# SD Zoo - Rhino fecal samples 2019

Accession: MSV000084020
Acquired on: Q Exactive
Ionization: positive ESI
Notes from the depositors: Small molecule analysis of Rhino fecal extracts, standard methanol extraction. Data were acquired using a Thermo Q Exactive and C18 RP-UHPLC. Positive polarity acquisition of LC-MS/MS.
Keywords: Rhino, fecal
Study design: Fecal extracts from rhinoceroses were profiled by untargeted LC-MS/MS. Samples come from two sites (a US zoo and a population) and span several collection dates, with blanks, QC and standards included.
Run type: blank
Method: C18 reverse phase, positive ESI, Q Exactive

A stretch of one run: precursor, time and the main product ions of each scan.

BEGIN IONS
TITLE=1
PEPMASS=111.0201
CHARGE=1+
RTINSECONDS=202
93.0697 100
69.0450 76
87.0040 57
94.0402 51
70.0403 46
109.0434 42
55.0546 34
END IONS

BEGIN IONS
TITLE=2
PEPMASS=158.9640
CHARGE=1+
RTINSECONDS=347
90.9767 100
115.0645 3
END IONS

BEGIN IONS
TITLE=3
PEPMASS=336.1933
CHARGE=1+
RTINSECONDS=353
64.9778 100
336.1933 83
254.1405 16
200.9523 13
213.1141 12
295.1676 11
124.0872 7
90.9766 6
319.1650 6
129.1048 4
END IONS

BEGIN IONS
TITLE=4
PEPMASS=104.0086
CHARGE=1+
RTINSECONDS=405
97.0076 100
78.9972 23
60.9869 12
99.0032 7
84.9600 3
END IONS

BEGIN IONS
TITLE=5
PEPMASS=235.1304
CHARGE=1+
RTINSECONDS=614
235.1308 100
144.7687 8
106.4634 7
138.7342 7
113.5885 6
189.6386 6
82.8755 6
78.4265 5
END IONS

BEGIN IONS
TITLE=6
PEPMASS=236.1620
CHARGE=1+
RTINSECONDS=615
236.1618 100
179.0681 16
172.9899 13
123.0418 9
84.9598 7
90.9766 7
182.2003 6
98.8536 5
END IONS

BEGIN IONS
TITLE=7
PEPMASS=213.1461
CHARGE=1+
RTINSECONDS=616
213.1458 100
131.9297 12
149.9405 12
163.8264 7
199.1412 6
52.8962 5
END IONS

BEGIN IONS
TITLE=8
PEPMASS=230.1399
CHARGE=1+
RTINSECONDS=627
230.1401 100
58.0656 13
148.0867 10
124.0871 9
159.8182 5
70.9147 5
165.0735 5
158.1586 4
END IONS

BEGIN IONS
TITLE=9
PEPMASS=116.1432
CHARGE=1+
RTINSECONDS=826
116.1433 100
74.0967 53
98.0964 11
END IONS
